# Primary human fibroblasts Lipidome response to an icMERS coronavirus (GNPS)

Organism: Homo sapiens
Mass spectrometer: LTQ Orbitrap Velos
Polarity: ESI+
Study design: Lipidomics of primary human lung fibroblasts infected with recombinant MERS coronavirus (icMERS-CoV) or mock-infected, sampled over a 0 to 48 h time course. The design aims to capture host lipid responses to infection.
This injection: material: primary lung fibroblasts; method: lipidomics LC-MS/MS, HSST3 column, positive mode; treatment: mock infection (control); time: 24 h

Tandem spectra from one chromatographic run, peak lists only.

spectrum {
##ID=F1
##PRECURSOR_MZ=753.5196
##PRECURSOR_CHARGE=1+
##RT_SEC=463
m/z         intensidade
376.310     57
377.293     100
378.269     55
378.900     2
}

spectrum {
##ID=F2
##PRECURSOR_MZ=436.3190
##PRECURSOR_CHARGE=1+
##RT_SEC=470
m/z         intensidade
376.318     33
377.282     100
378.359     10
418.348     3
419.226     10
}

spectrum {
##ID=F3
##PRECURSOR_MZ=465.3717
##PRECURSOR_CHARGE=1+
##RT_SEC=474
m/z         intensidade
293.281     4
333.219     4
335.250     11
349.333     5
352.432     6
353.188     3
363.416     5
376.342     43
377.334     79
378.352     100
391.394     4
402.388     5
403.472     3
405.295     11
407.362     3
421.285     5
433.306     6
447.345     20
}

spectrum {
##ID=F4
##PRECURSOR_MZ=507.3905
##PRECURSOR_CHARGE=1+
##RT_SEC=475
m/z         intensidade
132.080     100
132.895     2
376.383     27
377.305     6
395.414     7
402.429     3
419.442     4
420.413     3
431.186     3
447.235     11
449.425     8
456.457     3
463.444     4
471.388     5
475.324     5
489.280     34
490.389     6
}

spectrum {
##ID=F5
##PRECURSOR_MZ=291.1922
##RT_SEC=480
m/z         intensidade
149.085     18
163.127     6
169.120     8
195.155     7
205.119     6
209.171     55
217.190     9
231.166     25
233.242     13
235.144     11
245.121     15
247.169     7
249.240     10
255.228     7
259.178     8
263.142     10
273.161     100
274.202     45
}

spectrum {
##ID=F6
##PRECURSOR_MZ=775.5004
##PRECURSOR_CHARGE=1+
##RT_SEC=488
m/z         intensidade
398.242     60
399.246     100
400.248     61
}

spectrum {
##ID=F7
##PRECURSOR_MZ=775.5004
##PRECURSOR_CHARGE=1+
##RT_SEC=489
m/z         intensidade
398.309     56
399.297     100
400.276     58
}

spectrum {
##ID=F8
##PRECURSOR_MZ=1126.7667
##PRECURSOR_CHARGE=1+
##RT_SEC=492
m/z         intensidade
469.093     8
502.184     22
643.552     9
766.897     22
776.618     37
842.493     23
846.383     9
869.466     43
870.692     29
918.721     19
933.894     9
1027.158    28
1039.758    20
1050.393    11
1062.165    35
1079.081    16
1080.829    24
1126.762    100
}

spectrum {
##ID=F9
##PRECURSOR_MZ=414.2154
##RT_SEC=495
m/z         intensidade
269.256     8
325.238     6
326.231     7
327.062     8
337.230     8
339.272     7
340.230     9
351.339     15
353.258     6
354.225     12
363.335     8
369.296     7
377.961     14
379.301     21
382.331     17
395.309     11
396.282     51
397.223     100
}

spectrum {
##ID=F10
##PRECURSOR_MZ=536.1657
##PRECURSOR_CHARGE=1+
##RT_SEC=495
m/z         intensidade
147.066     2
149.045     50
167.056     16
221.084     10
223.064     10
225.043     4
239.095     6
281.052     56
299.062     100
326.966     5
341.018     8
344.977     22
355.070     3
359.029     16
415.037     42
503.107     2
}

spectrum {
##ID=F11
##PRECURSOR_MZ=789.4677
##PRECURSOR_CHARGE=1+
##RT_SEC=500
m/z         intensidade
171.223     4
369.286     4
395.231     2
414.347     28
559.458     2
603.712     15
604.756     100
605.689     3
659.366     3
660.236     3
705.461     2
729.498     3
730.505     3
731.626     2
745.702     3
753.562     2
771.527     19
772.566     19
}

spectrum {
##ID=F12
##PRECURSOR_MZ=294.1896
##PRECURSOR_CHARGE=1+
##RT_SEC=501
m/z         intensidade
171.144     6
180.049     6
194.234     7
206.166     6
209.138     30
210.092     77
211.115     14
220.115     14
234.166     11
236.243     10
240.232     7
244.182     8
250.260     6
258.316     14
261.999     8
275.269     7
276.290     100
277.224     28
}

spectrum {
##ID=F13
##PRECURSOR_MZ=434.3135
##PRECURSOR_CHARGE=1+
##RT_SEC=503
m/z         intensidade
202.149     3
312.330     3
322.822     4
323.993     2
332.253     2
334.810     10
364.808     2
376.300     100
384.931     8
399.328     4
416.381     19
417.305     4
}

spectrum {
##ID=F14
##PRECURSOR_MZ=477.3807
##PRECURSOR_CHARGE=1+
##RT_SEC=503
m/z         intensidade
102.100     100
209.094     11
364.303     6
365.427     3
376.358     25
419.420     2
459.451     7
460.337     4
477.374     4
}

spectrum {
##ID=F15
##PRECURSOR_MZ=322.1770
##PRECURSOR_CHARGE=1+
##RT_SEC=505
m/z         intensidade
193.128     6
221.141     6
237.198     7
238.247     12
248.305     8
250.245     37
263.322     11
264.300     12
266.207     49
276.308     9
277.250     10
290.266     65
291.358     8
292.261     6
294.275     9
303.281     38
304.239     100
305.235     23
}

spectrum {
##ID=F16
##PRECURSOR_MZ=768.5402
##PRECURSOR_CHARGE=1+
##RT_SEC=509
m/z         intensidade
393.481     40
450.230     35
583.758     21
627.898     26
628.744     22
683.538     55
705.581     24
709.570     23
712.175     41
715.551     20
724.344     21
732.441     37
733.491     43
736.658     49
741.390     24
750.443     100
751.471     68
757.146     23
}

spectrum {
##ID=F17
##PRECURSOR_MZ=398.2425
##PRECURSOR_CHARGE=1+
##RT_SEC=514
m/z         intensidade
170.134     4
295.225     3
296.320     3
321.200     4
325.208     4
335.327     8
338.361     6
339.232     5
340.401     7
352.318     3
353.254     6
362.307     6
363.307     9
364.221     3
366.327     11
379.361     3
380.241     100
381.217     37
}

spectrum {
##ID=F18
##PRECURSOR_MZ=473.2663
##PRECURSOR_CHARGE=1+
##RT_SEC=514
m/z         intensidade
102.092     100
103.095     30
105.070     2
116.107     3
119.086     3
123.117     19
124.120     9
128.107     4
139.073     2
184.169     6
185.174     3
195.100     3
209.152     3
221.151     10
233.152     5
303.200     3
425.307     5
}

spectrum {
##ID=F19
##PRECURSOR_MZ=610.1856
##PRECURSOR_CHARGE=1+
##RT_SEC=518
m/z         intensidade
149.045     16
167.056     5
221.084     26
225.043     2
239.095     16
266.999     3
281.051     12
285.010     28
299.062     21
344.977     5
355.070     100
400.985     10
415.037     9
418.996     7
}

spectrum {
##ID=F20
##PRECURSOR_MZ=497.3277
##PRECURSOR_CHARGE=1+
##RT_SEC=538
m/z         intensidade
251.071     7
325.231     5
339.314     6
367.232     8
391.324     6
409.357     9
410.239     100
421.458     8
423.360     11
435.310     6
437.352     20
439.161     32
451.404     8
461.323     11
465.389     13
467.220     7
479.379     49
480.384     23
}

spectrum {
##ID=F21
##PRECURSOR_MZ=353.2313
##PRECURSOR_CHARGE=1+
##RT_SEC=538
m/z         intensidade
109.101     1
137.096     1
143.086     1
149.060     1
151.148     1
171.081     1
233.151     1
277.177     10
309.204     5
321.204     18
353.230     100
}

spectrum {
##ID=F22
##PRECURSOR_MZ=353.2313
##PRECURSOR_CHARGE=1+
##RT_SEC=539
m/z         intensidade
123.007     4
149.150     4
171.047     12
195.188     4
223.152     3
225.159     4
237.139     8
251.186     4
265.129     5
269.111     17
277.224     6
279.227     6
293.201     14
295.246     6
307.274     23
317.248     15
321.247     15
335.238     100
}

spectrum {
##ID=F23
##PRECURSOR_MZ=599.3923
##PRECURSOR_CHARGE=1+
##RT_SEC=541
m/z         intensidade
102.092     47
123.117     7
128.107     2
159.066     1
166.159     1
184.170     5
202.108     2
216.123     39
242.139     2
298.202     15
302.197     9
385.270     17
416.228     7
467.349     4
538.339     1
599.392     100
}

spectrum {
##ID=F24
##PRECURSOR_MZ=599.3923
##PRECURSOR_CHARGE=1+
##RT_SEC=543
m/z         intensidade
158.970     4
166.135     4
184.135     7
216.080     70
298.176     86
302.172     38
385.261     83
386.127     3
411.443     2
416.255     60
424.339     4
467.357     100
468.216     3
523.363     2
538.390     9
539.362     4
541.381     3
581.497     8
}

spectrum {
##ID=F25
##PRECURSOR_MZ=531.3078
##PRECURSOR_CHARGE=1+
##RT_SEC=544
m/z         intensidade
376.382     49
387.311     48
391.358     13
401.377     16
418.394     14
433.339     12
439.111     12
443.347     12
455.286     32
457.483     17
471.376     69
473.289     54
487.453     15
499.377     17
513.336     91
514.348     36
522.249     14
531.308     100
}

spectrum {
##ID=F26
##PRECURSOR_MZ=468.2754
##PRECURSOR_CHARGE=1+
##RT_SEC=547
m/z         intensidade
260.155     9
338.269     11
348.179     8
367.243     10
384.140     9
405.484     21
408.347     25
409.368     11
410.377     33
411.308     8
422.360     13
424.219     14
432.253     12
433.345     16
436.375     27
449.396     13
450.335     100
451.287     85
}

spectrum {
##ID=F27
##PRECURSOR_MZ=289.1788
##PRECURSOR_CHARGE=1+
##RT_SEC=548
m/z         intensidade
149.135     13
167.169     6
177.175     5
187.172     5
205.243     5
213.168     4
217.164     4
229.181     13
231.080     12
233.226     6
243.304     13
247.294     12
253.257     5
257.309     6
259.285     18
261.249     14
271.236     100
272.261     8
}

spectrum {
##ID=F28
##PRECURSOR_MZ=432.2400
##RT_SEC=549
m/z         intensidade
208.879     7
210.949     5
319.092     7
320.067     6
320.999     70
321.999     8
322.950     42
330.386     4
344.128     6
355.266     4
369.326     7
374.261     5
387.181     52
390.321     4
397.327     4
400.394     7
414.305     45
415.321     100
}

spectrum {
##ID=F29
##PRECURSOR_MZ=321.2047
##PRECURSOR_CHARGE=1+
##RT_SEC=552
m/z         intensidade
245.180     100
245.818     8
289.282     3
291.230     10
303.263     12
}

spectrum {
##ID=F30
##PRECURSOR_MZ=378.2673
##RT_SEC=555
m/z         intensidade
294.179     34
295.248     14
303.183     9
304.254     7
308.328     13
322.399     5
337.227     5
346.270     6
360.305     100
361.202     13
}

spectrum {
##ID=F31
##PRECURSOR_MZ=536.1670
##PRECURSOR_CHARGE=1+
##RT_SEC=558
m/z         intensidade
149.045     47
167.056     16
221.084     9
223.064     10
225.043     4
239.095     6
281.052     54
299.062     100
326.966     3
341.018     8
344.977     20
355.071     2
359.029     15
415.037     42
503.108     3
}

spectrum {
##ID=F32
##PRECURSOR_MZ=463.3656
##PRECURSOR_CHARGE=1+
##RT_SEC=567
m/z         intensidade
91.054      5
176.808     2
275.008     14
329.993     2
351.038     10
376.260     100
407.102     45
458.326     2
460.708     3
}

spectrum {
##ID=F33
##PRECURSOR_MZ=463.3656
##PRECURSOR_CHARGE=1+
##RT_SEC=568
m/z         intensidade
375.282     2
376.308     100
403.226     4
405.379     4
407.123     61
445.365     15
446.225     15
}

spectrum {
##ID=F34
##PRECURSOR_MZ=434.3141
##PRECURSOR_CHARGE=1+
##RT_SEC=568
m/z         intensidade
97.065      8
98.985      14
111.865     5
115.076     100
123.080     4
129.091     90
167.020     4
179.967     4
184.171     7
210.185     9
249.161     20
334.201     12
334.726     11
350.244     71
376.260     99
416.291     74
426.334     4
434.319     29
}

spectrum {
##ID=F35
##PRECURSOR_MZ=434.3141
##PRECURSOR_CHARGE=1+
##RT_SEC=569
m/z         intensidade
243.190     2
320.965     3
350.269     2
357.319     8
376.248     27
377.299     2
384.778     2
388.338     2
389.317     9
398.456     3
402.178     3
415.451     3
416.353     86
417.288     100
418.036     3
}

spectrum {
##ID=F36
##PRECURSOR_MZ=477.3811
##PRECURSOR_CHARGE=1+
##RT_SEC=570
m/z         intensidade
102.073     99
209.127     5
376.352     24
389.295     4
390.413     5
401.440     3
404.252     4
409.394     4
417.246     8
419.269     11
439.335     100
441.411     16
442.263     4
445.289     9
459.339     46
460.360     32
468.271     7
468.960     4
}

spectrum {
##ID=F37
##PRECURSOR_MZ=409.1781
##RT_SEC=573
m/z         intensidade
140.090     11
237.263     5
306.275     7
307.345     9
308.271     8
309.341     9
321.370     5
325.342     5
335.298     9
336.311     5
349.357     19
351.290     12
363.318     8
373.295     9
377.372     13
390.335     26
391.341     100
392.271     43
}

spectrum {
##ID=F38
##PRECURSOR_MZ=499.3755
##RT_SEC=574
m/z         intensidade
116.046     31
184.125     57
198.180     12
302.156     60
399.272     100
412.340     11
423.326     10
425.260     20
439.293     21
441.339     28
453.282     13
463.261     12
464.288     10
467.392     24
481.311     77
482.366     37
490.421     22
499.380     82
}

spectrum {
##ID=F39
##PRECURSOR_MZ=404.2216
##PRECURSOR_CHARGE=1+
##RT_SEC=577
m/z         intensidade
97.065      3
115.075     4
121.101     2
123.081     2
149.059     4
154.086     3
251.162     23
252.165     4
292.202     18
302.186     10
320.162     5
320.197     8
332.163     4
333.241     12
334.242     3
376.260     100
}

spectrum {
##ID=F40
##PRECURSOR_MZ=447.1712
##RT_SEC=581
m/z         intensidade
259.014     5
335.045     16
391.108     100
447.170     15
}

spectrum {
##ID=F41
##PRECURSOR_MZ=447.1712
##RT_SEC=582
m/z         intensidade
289.240     4
387.258     4
391.142     100
391.778     4
429.328     12
430.281     6
431.137     24
}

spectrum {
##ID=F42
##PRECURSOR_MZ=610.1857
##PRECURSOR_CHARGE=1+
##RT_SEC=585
m/z         intensidade
149.045     16
167.056     5
221.085     25
225.043     3
239.095     16
267.000     3
281.052     12
285.010     27
299.062     22
344.977     5
355.071     100
400.985     10
415.037     10
418.996     7
489.056     2
}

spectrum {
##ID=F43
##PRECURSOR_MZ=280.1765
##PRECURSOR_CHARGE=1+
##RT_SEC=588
m/z         intensidade
89.087      15
145.024     54
150.978     17
166.203     7
205.185     12
206.110     30
207.117     7
208.186     18
220.177     11
222.129     13
234.200     11
244.216     13
245.150     8
248.227     7
252.239     8
261.273     15
262.201     100
263.204     67
}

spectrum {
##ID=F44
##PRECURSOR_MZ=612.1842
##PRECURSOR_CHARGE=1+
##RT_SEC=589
m/z         intensidade
149.045     72
167.055     19
221.084     59
223.080     25
239.095     38
281.051     26
283.048     18
285.010     100
286.010     39
287.007     76
299.062     45
300.063     17
301.060     37
355.070     69
356.070     37
357.068     98
402.983     28
420.993     25
}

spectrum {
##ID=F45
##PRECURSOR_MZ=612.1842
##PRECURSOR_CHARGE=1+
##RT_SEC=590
m/z         intensidade
221.078     4
281.078     4
282.182     3
283.113     3
355.087     56
356.094     42
357.082     100
371.154     3
372.140     3
373.186     6
376.398     5
554.404     5
577.408     3
579.254     9
580.383     3
593.506     4
594.448     8
595.290     11
}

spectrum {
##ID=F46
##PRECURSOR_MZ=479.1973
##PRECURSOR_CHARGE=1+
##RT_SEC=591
m/z         intensidade
102.059     3
179.059     2
193.105     2
367.074     6
377.323     2
391.264     3
392.285     47
393.239     2
419.348     3
421.358     5
423.163     100
424.070     3
447.311     16
461.318     13
462.461     3
}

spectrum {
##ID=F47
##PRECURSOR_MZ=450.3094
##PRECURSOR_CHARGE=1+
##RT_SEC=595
m/z         intensidade
308.197     60
374.244     35
376.260     5
377.263     18
392.255     100
}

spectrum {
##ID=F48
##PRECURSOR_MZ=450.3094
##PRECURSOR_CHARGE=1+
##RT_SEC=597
m/z         intensidade
376.303     13
377.288     10
389.950     2
392.278     100
393.221     3
418.293     2
431.309     2
432.382     6
433.291     4
}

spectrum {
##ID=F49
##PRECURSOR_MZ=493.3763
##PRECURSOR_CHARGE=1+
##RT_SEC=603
m/z         intensidade
102.047     66
118.055     3
380.249     5
381.260     7
392.263     100
393.235     3
417.191     2
433.160     4
435.342     5
461.259     3
474.507     3
475.346     12
476.358     7
}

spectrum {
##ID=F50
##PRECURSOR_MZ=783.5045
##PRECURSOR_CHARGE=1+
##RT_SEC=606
m/z         intensidade
374.359     10
392.279     100
393.211     6
397.339     4
481.545     7
576.487     4
653.633     7
698.703     5
707.496     5
723.580     11
724.463     5
739.027     5
750.746     4
751.433     4
753.247     5
765.572     28
766.670     6
774.963     4
}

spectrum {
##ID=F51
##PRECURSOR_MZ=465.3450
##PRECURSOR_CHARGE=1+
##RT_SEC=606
m/z         intensidade
308.197     64
374.244     41
392.255     100
}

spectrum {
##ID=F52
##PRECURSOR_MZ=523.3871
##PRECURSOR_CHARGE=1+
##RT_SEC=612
m/z         intensidade
132.054     100
132.928     4
393.258     4
417.382     4
421.405     4
435.266     7
436.386     6
438.374     4
463.438     9
465.327     11
478.490     4
487.384     4
491.389     4
493.598     4
505.292     46
506.244     13
507.136     4
514.600     4
}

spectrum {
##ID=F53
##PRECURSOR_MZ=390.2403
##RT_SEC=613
m/z         intensidade
223.112     3
306.189     100
307.143     21
362.285     5
372.256     6
}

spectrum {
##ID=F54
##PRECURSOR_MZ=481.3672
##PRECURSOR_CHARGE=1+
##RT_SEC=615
m/z         intensidade
351.330     3
392.318     18
393.268     74
394.275     100
407.426     2
421.281     6
423.347     5
437.422     2
449.244     2
462.543     3
463.384     12
}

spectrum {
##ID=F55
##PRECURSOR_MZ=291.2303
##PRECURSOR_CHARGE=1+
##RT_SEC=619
m/z         intensidade
151.073     10
221.151     100
291.230     27
}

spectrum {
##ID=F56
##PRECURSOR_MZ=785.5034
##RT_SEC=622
m/z         intensidade
133.086     14
184.074     11
199.169     21
207.998     100
209.000     8
215.935     5
221.151     6
227.200     11
310.758     5
409.157     6
431.224     6
482.975     5
578.524     26
600.503     10
608.669     6
638.139     6
734.769     6
740.758     5
}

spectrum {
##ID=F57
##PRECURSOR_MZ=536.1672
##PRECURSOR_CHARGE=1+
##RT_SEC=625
m/z         intensidade
144.139     4
147.066     2
149.045     49
167.056     16
221.085     10
223.064     10
225.043     3
239.095     6
281.052     59
299.062     100
326.966     4
341.018     8
344.977     21
355.070     2
359.029     17
415.037     44
503.108     3
}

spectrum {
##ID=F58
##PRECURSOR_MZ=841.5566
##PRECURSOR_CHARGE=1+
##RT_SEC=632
m/z         intensidade
368.421     8
449.479     10
450.279     9
513.191     9
530.364     7
653.449     8
655.739     10
656.710     100
718.677     7
756.349     7
777.581     8
781.645     6
805.548     9
806.738     8
809.386     15
812.740     10
823.596     36
824.561     84
}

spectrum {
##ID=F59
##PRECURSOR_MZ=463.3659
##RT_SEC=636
m/z         intensidade
102.040     5
102.128     10
109.102     4
134.926     4
136.834     4
136.923     4
175.066     4
215.953     5
261.078     5
343.127     5
372.105     5
376.260     100
377.989     4
407.132     9
463.370     35
}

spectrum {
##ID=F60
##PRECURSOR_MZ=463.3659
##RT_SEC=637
m/z         intensidade
375.280     6
376.303     100
387.332     5
390.268     5
391.280     6
399.353     5
401.408     5
403.241     9
404.289     5
405.265     18
407.202     18
409.282     5
417.363     12
427.406     8
428.259     6
431.300     15
445.513     71
446.257     91
}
